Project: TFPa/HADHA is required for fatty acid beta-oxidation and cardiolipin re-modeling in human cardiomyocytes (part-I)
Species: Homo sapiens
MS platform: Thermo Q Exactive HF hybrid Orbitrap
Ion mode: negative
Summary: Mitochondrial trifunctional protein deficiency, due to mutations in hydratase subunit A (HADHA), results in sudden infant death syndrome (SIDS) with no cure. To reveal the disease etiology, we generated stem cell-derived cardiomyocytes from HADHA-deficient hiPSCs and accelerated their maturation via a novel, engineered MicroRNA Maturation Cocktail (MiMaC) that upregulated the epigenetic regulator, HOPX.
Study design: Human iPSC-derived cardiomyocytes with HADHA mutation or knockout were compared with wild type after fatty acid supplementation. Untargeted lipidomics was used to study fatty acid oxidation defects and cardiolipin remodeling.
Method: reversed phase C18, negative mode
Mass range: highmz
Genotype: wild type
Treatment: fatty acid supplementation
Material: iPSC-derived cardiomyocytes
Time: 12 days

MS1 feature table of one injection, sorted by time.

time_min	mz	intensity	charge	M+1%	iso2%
4.02	1769.3651	5.9e4	1	32	-
4.02	1806.0278	5.7e4	-	-	-
4.02	1209.7259	5.3e4	1	73	37
4.02	1808.0327	4.8e4	1	65	55
4.02	1617.0219	3.8e4	1	139	-
4.02	1223.7443	3.7e4	1	66	-
4.02	1769.4541	3.0e4	1	74	-
4.02	1683.3484	2.9e4	-	-	-
4.02	1815.0453	2.2e4	-	-	-
4.02	1781.0246	1.9e4	-	-	-
4.02	1940.0462	1.8e4	-	-	-
4.02	1585.0388	1.7e4	-	-	-
4.03	1874.0659	1.1e5	-	-	-
4.03	1866.0437	7.1e4	1	108	63
4.03	1767.7828	4.8e4	2	114	-
4.03	1889.0283	4.1e4	-	-	-
4.03	1858.0445	4.0e4	1	100	61
4.03	1948.0446	2.4e4	1	101	-
4.03	1767.8422	2.3e4	2	246	-
4.03	1780.0440	2.2e4	-	-	-
4.03	1891.0254	2.1e4	-	-	-
4.04	1888.0270	3.2e4	-	-	-
4.04	1556.0083	1.9e4	-	-	-
4.04	1604.0247	5.0e4	1	109	-
4.04	1890.0313	3.5e4	-	-	-
4.04	1476.9739	2.6e4	1	97	35
4.04	1479.9840	2.3e4	-	-	-
4.04	1518.0265	2.3e4	-	-	-
4.04	1579.9868	2.2e4	-	-	-
4.04	1846.0231	2.0e4	-	-	-
4.04	1848.0223	8.1e4	1	93	71
4.04	1875.0529	7.9e4	1	66	30
4.04	1812.0385	6.6e4	1	108	71
4.04	1786.0483	3.8e4	1	84	77
4.04	1498.9567	3.8e4	1	106	54
4.04	1817.0758	3.4e4	-	-	-
4.04	1954.0650	3.4e4	1	107	67
4.04	1763.0235	3.3e4	-	-	-
4.04	1930.0117	2.4e4	-	-	-
4.04	1910.0019	2.3e4	1	83	-
4.04	1870.0222	2.2e4	-	-	-
4.04	1933.0063	2.0e4	-	-	-
4.04	1611.0515	2.0e4	1	68	26
4.04	1941.0505	1.7e4	1	54	-
4.04	1509.0602	1.7e4	1	55	-
4.05	1558.0719	1.3e5	1	110	49
4.05	1894.0387	2.8e4	1	111	86
4.05	1852.0299	2.5e4	-	-	-
4.05	1561.0802	2.4e4	1	24	-
4.05	1934.0131	1.7e4	1	78	49
4.06	1643.0398	1.1e5	1	102	-
4.06	1737.0189	3.0e4	1	118	66
4.06	1789.0446	2.6e4	-	-	-
4.06	1646.0539	2.2e4	-	-	-
4.06	1616.0251	2.1e4	-	-	-
4.06	1871.0206	1.8e4	-	-	-
4.06	1665.0197	7.6e4	1	88	-
4.06	1686.9975	4.0e4	1	103	-
4.06	1826.0238	2.8e4	1	79	-
4.06	1640.0869	2.5e4	1	113	-
4.06	1557.0357	1.7e4	-	-	-
4.06	1534.0745	3.8e4	-	-	-
4.08	1619.0415	5.4e4	-	-	-
4.08	1535.0786	3.3e4	1	54	-
4.08	1713.0156	2.5e4	-	-	-
4.08	1641.0208	4.6e4	1	97	-
4.08	1662.9991	3.3e4	1	96	-
4.08	1800.0131	2.3e4	1	106	100
4.08	1828.0270	1.9e4	-	-	-
4.08	1722.0841	1.0e5	1	40	-
4.09	1631.0503	4.1e4	-	-	-
4.09	1824.0610	3.3e4	1	88	-
4.09	1652.0279	2.9e4	1	93	-
4.09	1583.0490	2.5e4	1	63	-
4.10	1275.7974	1.8e4	1	75	-
4.10	1277.7357	2.7e4	-	-	-
4.11	1278.7397	1.7e4	1	98	-
4.13	1243.7553	3.3e4	-	-	-
4.14	1244.7581	2.4e4	-	-	-
4.14	1560.0886	1.1e5	1	89	46
4.14	1707.0811	4.9e4	1	91	-
4.14	1633.0606	4.9e4	-	-	-
4.14	1606.0312	4.2e4	-	-	-
4.14	1686.1033	3.4e4	1	43	22
4.14	1743.0655	3.3e4	-	-	-
4.14	1658.0794	3.3e4	1	95	51
4.14	1642.0934	3.2e4	1	90	72
4.14	1645.0684	3.2e4	1	81	41
4.14	1568.0373	2.7e4	-	-	-
4.14	1485.0706	2.6e4	1	78	40
4.14	1555.0197	2.4e4	1	105	-
4.14	1582.0616	2.3e4	-	-	-
4.14	1618.0496	2.3e4	1	115	104
4.14	1460.1318	2.1e4	1	97	52
4.14	1509.0449	2.0e4	1	51	-
4.14	1622.0912	1.9e4	1	79	-
4.14	1712.0391	1.9e4	-	-	-
4.15	1720.0799	4.0e4	1	120	64
4.15	1584.0735	3.9e4	1	68	-
4.15	1533.0426	3.5e4	1	88	-
4.15	1652.0206	2.7e4	1	114	-
4.15	1576.9919	2.0e4	-	-	-
4.15	1531.0882	3.2e4	-	-	-
4.15	1607.0346	3.9e4	-	-	-
4.16	1630.0403	1.2e5	1	91	64
4.16	1524.1035	1.1e5	1	84	43
4.16	1594.0576	1.0e5	1	89	49
4.16	1684.0944	7.3e4	1	94	-
4.16	1494.0282	7.2e4	1	82	-
4.16	1706.0768	4.8e4	-	-	-
4.16	1570.0578	4.3e4	1	78	-
4.16	1530.0841	4.1e4	-	-	-
4.16	1446.0503	4.0e4	1	86	-
4.16	1546.0605	3.9e4	1	94	51
4.16	1628.0191	3.5e4	1	88	-
4.16	1583.0611	3.4e4	-	-	-
4.16	1499.0760	2.8e4	1	44	-
4.16	1709.0982	2.6e4	-	-	-
4.16	1506.0284	2.6e4	-	-	-
4.16	1671.0963	2.5e4	1	54	-
4.16	1569.0430	2.3e4	-	-	-
4.16	1537.0247	2.2e4	1	102	50
4.16	1535.0543	2.0e4	1	43	-
4.16	1676.0546	1.9e4	1	84	-
4.16	1616.0483	1.8e4	1	80	-
4.16	1532.0708	1.8e4	-	-	-
4.16	1577.9938	1.8e4	-	-	-
4.16	1470.0518	1.7e4	1	92	51
4.16	1518.0235	1.0e5	1	77	45
4.16	1507.0344	4.3e4	1	86	-
4.16	1648.1136	3.6e4	1	102	-
4.16	1501.0490	2.2e4	1	77	41
4.16	1516.0084	4.4e4	1	84	-
4.16	1425.0173	3.3e4	1	79	36
4.16	1241.7754	3.2e4	1	66	-
4.16	1479.7058	5.3e4	1	81	43
4.16	1592.0480	3.0e4	1	82	-
4.17	1367.6893	3.0e4	-	-	-
4.18	1361.7174	6.7e4	1	93	36
4.18	1397.7015	3.9e4	1	90	38
4.18	1368.6936	2.2e4	1	43	-
4.18	1614.0508	1.7e4	1	76	-
4.18	1285.6855	1.3e5	1	80	34
4.18	1823.8518	2.2e4	1	108	71
4.18	1771.7013	1.3e5	1	120	104
4.18	1781.7298	6.0e4	1	121	75
4.18	1797.7306	3.7e4	1	146	100
4.18	1381.7071	2.0e4	1	88	44
4.19	1463.7117	2.8e4	1	75	46
4.19	1717.9049	5.4e4	1	90	51
4.19	1423.7154	4.4e4	1	90	40
4.20	1506.7248	5.1e4	1	46	18
4.20	1311.7014	1.3e5	1	69	35
4.20	1237.6977	1.0e5	1	68	59
4.20	1505.7212	5.7e4	-	-	-
4.20	1393.7043	4.3e4	1	82	36
4.20	1794.0916	1.8e4	1	101	-
4.20	1731.1033	1.7e4	1	90	63
4.22	1618.0797	1.3e5	1	95	64
4.22	1247.7246	1.1e5	1	70	29
4.22	1647.0968	9.9e4	1	47	13
4.22	1201.7190	8.8e4	1	83	39
4.22	1640.0644	5.5e4	1	84	109
4.22	1386.9357	5.0e4	-	-	-
4.22	1658.0695	5.0e4	1	61	-
4.22	1583.0491	4.8e4	-	-	-
4.22	1669.0685	4.4e4	1	52	39
4.22	1329.7280	4.0e4	1	60	-
4.22	1264.7206	3.9e4	1	70	27
4.22	1541.0447	3.6e4	1	110	-
4.22	1520.0394	2.7e4	1	95	-
4.22	1449.0345	2.6e4	1	55	-
4.22	1544.8726	2.5e4	1	77	58
4.22	1704.0665	2.4e4	1	107	92
4.22	1665.0840	2.2e4	-	-	-
4.22	1297.8752	2.1e4	-	-	-
4.22	1740.0293	2.1e4	-	-	-
4.22	1730.0962	2.0e4	-	-	-
4.22	1680.0743	1.7e4	-	-	-
4.22	1998.2397	1.7e4	-	-	-
4.22	1497.0480	1.7e4	1	124	-
4.22	1635.0809	8.8e4	1	54	-
4.22	1559.0536	7.6e4	1	96	60
4.22	1594.0518	6.7e4	1	73	-
4.22	1544.0408	5.5e4	1	108	-
4.22	1283.7223	3.8e4	1	78	24
4.22	1772.1094	3.6e4	1	103	64
4.22	1533.0410	2.9e4	1	84	74
4.22	1577.9855	1.7e4	2	124	-
4.22	1343.7443	5.4e4	1	80	26
4.22	1765.0810	3.1e4	1	63	-
4.22	1548.3136	2.5e4	1	99	41
4.22	1604.0137	2.3e4	-	-	-
4.22	1676.0511	2.1e4	-	-	-
4.23	1628.0123	7.4e4	1	101	82
4.23	1387.9386	5.2e4	1	64	29
4.23	1624.1047	4.2e4	1	73	35
4.23	1547.8406	3.5e4	1	101	46
4.23	1448.0210	2.7e4	-	-	-
4.23	1638.0491	2.6e4	-	-	-
4.23	1752.0705	2.1e4	-	-	-
4.23	1556.0971	2.1e4	-	-	-
4.23	1470.0056	1.8e4	1	66	56
4.23	1588.0112	1.8e4	-	-	-
4.23	1298.8781	1.7e4	1	67	38
4.23	1652.0622	1.2e5	1	103	64
4.23	1474.0879	1.0e5	1	99	-
4.23	1634.0751	8.7e4	-	-	-
4.23	1592.0385	8.1e4	1	85	-
4.23	1655.0439	7.0e4	1	110	75
4.23	1567.0603	4.4e4	1	150	104
4.23	1477.0484	4.0e4	1	84	39
4.23	1581.0360	3.7e4	1	107	-
4.23	1764.0765	3.7e4	-	-	-
4.23	1756.1200	2.9e4	1	94	72
4.23	1728.0528	2.7e4	1	95	60
4.23	1272.8502	2.2e4	1	81	50
4.23	1543.0519	2.1e4	-	-	-
4.23	1679.0671	2.0e4	-	-	-
4.23	1689.9965	2.0e4	1	86	-
4.23	1564.0245	1.9e4	-	-	-
4.23	1721.0528	1.7e4	-	-	-
4.23	1649.9980	1.7e4	1	102	-
4.23	1734.0691	3.9e4	1	89	59
4.23	1674.0404	2.8e4	1	101	-
4.23	1605.0259	2.5e4	-	-	-
4.23	1603.0100	2.3e4	-	-	-
4.23	1420.0744	2.2e4	1	99	47
4.23	1750.0742	2.2e4	1	105	-
4.23	1499.0402	2.0e4	1	65	-
4.23	1587.0202	1.9e4	-	-	-
4.23	1724.0442	1.8e4	-	-	-
4.23	1677.0532	1.8e4	-	-	-
4.23	1557.0918	1.7e4	1	52	-
4.24	1587.0827	1.9e4	-	-	-
4.24	1749.0910	2.4e4	-	-	-
4.24	1501.0491	4.1e4	1	86	51
4.25	1304.7305	3.4e4	1	69	31
4.26	1277.7144	1.2e5	1	68	54
4.26	1293.8067	1.8e4	1	74	-
4.26	1301.7599	1.1e5	1	71	33
4.26	1243.7445	8.0e4	1	31	-
4.26	1287.7470	4.2e4	1	69	-
4.26	1323.7433	2.8e4	1	64	-
4.26	1369.7499	1.9e4	1	66	31
4.28	1680.0817	1.7e4	-	-	-
4.28	1596.0643	3.4e4	1	86	-
4.28	1740.0377	2.4e4	1	124	-
4.28	1205.7544	1.3e5	-	-	-
4.28	1527.0654	1.2e5	1	94	48
4.28	1641.0933	6.6e4	1	29	-
4.28	1613.0655	6.3e4	1	84	-
4.28	1609.0660	5.1e4	-	-	-
4.28	1554.0845	4.6e4	-	-	-
4.28	1724.0582	2.0e4	-	-	-
4.28	1681.0813	1.7e4	-	-	-
4.29	1584.0599	1.1e5	1	110	63
4.29	1206.7579	9.7e4	1	45	-
4.29	1606.0410	7.3e4	1	103	69
4.29	1772.1112	7.2e4	1	107	54
4.29	1747.1026	5.5e4	1	60	-
4.29	1795.0981	5.2e4	1	65	-
4.29	1553.0793	5.0e4	-	-	-
4.29	1575.0995	4.5e4	1	50	27
4.29	1768.0743	4.4e4	1	93	-
4.29	1566.0696	4.3e4	-	-	-
4.29	1708.0937	3.9e4	1	85	-
4.29	1802.0619	1.8e4	1	85	-
4.29	1707.0869	1.8e4	-	-	-
4.29	1790.0800	1.7e4	-	-	-
4.29	1555.0920	2.3e4	-	-	-
4.30	1563.0501	1.1e5	1	103	59
4.30	1718.0588	1.1e5	1	99	63
4.30	1610.0739	7.6e4	-	-	-
4.30	1645.0529	5.4e4	-	-	-
4.30	1686.1091	5.2e4	1	86	-
4.30	1794.0938	5.1e4	-	-	-
4.30	1633.0595	4.4e4	-	-	-
4.30	1742.0507	2.8e4	-	-	-
4.30	1513.0334	2.4e4	1	87	-
4.30	1801.0657	2.3e4	-	-	-
4.30	1725.0509	2.0e4	1	55	74
4.30	1710.1023	1.9e4	-	-	-
4.30	1714.0234	1.8e4	-	-	-
4.30	1667.0191	1.7e4	-	-	-
4.31	1620.0445	9.3e4	1	103	64
4.31	1642.0205	6.4e4	1	108	69
4.31	1632.0550	5.2e4	-	-	-
4.31	1692.0397	4.4e4	-	-	-
4.31	1313.7728	2.4e4	1	73	36
4.31	1800.0620	2.2e4	-	-	-
4.31	1777.0183	1.8e4	1	83	-
4.32	1498.0725	2.4e4	1	114	-
4.34	1668.0388	6.0e4	-	-	-
4.34	1371.8049	2.7e4	1	67	29
4.35	1646.0628	7.6e4	-	-	-
4.35	1691.0197	3.6e4	-	-	-
4.35	1606.0918	2.0e4	1	71	-
4.35	1546.0644	1.8e4	-	-	-
4.35	1690.0196	1.7e4	-	-	-
4.35	1669.0482	1.0e5	-	-	-
4.35	1524.0856	7.6e4	1	86	47
4.36	1510.0217	1.9e4	-	-	-
4.36	1693.0477	1.3e5	-	-	-
4.36	1564.0592	8.8e4	-	-	-
4.36	1715.0321	6.4e4	1	122	86
4.36	1539.0479	6.0e4	1	137	85
4.36	1343.7256	5.5e4	-	-	-
4.36	1518.0778	5.0e4	1	65	41
4.36	1623.0325	4.6e4	1	86	65
4.36	1642.1095	4.5e4	-	-	-
4.36	1571.0360	3.7e4	1	85	49
4.36	1389.7490	3.6e4	-	-	-
4.36	1504.0648	3.3e4	1	66	38
4.36	1651.0507	2.6e4	1	86	-
4.36	1752.0080	2.1e4	1	100	102
4.36	1579.9817	1.9e4	-	-	-
4.36	1538.0384	1.8e4	-	-	-
4.36	1530.0850	1.8e4	1	48	-
4.36	1515.0450	1.8e4	-	-	-
4.36	1991.2539	1.8e4	1	92	-
4.36	1330.7217	1.8e4	1	58	-
4.36	1368.7698	7.7e4	1	42	-
4.36	1776.0632	5.0e4	1	107	63
4.36	1283.7025	4.4e4	1	63	-
4.36	1266.7257	3.8e4	1	33	-
4.36	1955.2732	3.8e4	1	97	65
4.36	1291.7463	3.4e4	-	-	-
4.36	1386.7264	3.3e4	-	-	-
4.36	1556.1094	3.2e4	1	86	43
4.36	1323.7151	2.8e4	-	-	-
4.36	1710.0138	2.3e4	1	89	52
4.36	1249.7314	2.3e4	1	34	-
4.36	1729.0820	2.0e4	1	89	-
4.36	1226.5791	2.0e4	-	-	-
4.36	1555.0885	1.8e4	-	-	-
4.36	1593.0074	1.7e4	1	108	-
4.36	1797.0415	1.7e4	-	-	-
4.36	1356.7630	1.7e4	-	-	-
4.38	1293.7298	1.2e5	1	72	32
4.38	1229.7544	7.4e4	1	16	-
4.38	1247.7238	6.6e4	1	62	-
4.38	1339.7331	5.5e4	1	77	34
4.38	1344.7293	3.7e4	1	120	75
4.38	1375.7332	3.0e4	1	69	41
4.38	1329.7145	2.7e4	-	-	-
4.38	1370.7380	2.6e4	1	72	-
4.38	1582.1291	2.3e4	1	80	48
4.38	1619.1058	2.0e4	-	-	-
4.38	1709.0076	1.9e4	-	-	-
4.38	1324.7164	1.9e4	1	54	-
4.38	1798.0210	1.7e4	-	-	-
4.38	1270.7643	1.7e4	-	-	-
4.38	1387.7299	1.7e4	-	-	-
4.38	1367.7683	1.2e5	-	-	-
4.38	1290.7431	1.1e5	-	-	-
4.38	1257.7840	6.6e4	1	74	32
4.38	1385.7258	4.2e4	-	-	-
4.38	1310.7539	2.7e4	-	-	-
4.38	1390.7528	2.4e4	1	36	-
4.38	1792.0294	1.8e4	-	-	-
4.38	1570.0930	1.7e4	-	-	-
4.39	1766.0587	4.9e4	1	97	-
4.39	1826.0734	3.8e4	1	120	-
4.39	1765.0560	2.8e4	-	-	-
4.39	1618.0943	6.5e4	-	-	-
4.39	1743.0664	6.5e4	-	-	-
4.39	1591.0752	3.2e4	1	54	-
4.39	1821.0936	2.4e4	-	-	-
4.39	1855.0622	1.7e4	-	-	-
4.40	1636.0837	6.9e4	1	98	76
4.40	1668.1077	6.9e4	-	-	-
4.40	1589.0621	5.2e4	-	-	-
4.40	1597.0482	3.9e4	1	88	49
4.40	1816.0729	3.1e4	1	98	-
4.40	1862.0742	3.0e4	-	-	-
4.40	1733.1060	2.9e4	1	67	-
4.40	1632.1482	2.3e4	1	82	-
4.40	1701.0973	2.2e4	-	-	-
4.40	1925.2136	2.1e4	1	122	-
4.40	1876.0871	1.1e5	1	97	69
4.40	1715.1280	8.9e4	1	73	-
4.40	1870.0683	7.9e4	1	99	60
4.40	1810.0521	3.7e4	1	95	108
4.40	1737.1268	2.8e4	-	-	-
4.40	1624.0647	2.3e4	-	-	-
4.41	1762.1343	5.2e4	1	102	63
4.41	1532.0029	4.7e4	1	116	-
4.41	1214.7468	2.5e4	-	-	-
4.41	1757.0868	5.2e4	-	-	-
4.41	1774.6492	4.3e4	-	-	-
4.41	1563.0476	3.7e4	-	-	-
4.41	1505.9901	3.5e4	1	31	-
4.41	1694.1094	2.3e4	-	-	-
4.42	1769.0771	1.3e5	-	-	-
4.42	1770.6992	1.1e5	-	-	-
4.42	1658.0743	7.2e4	1	93	-
4.42	1752.7413	6.4e4	1	49	-
4.42	1794.8606	3.2e4	-	-	-
4.42	1784.0947	2.1e4	-	-	-
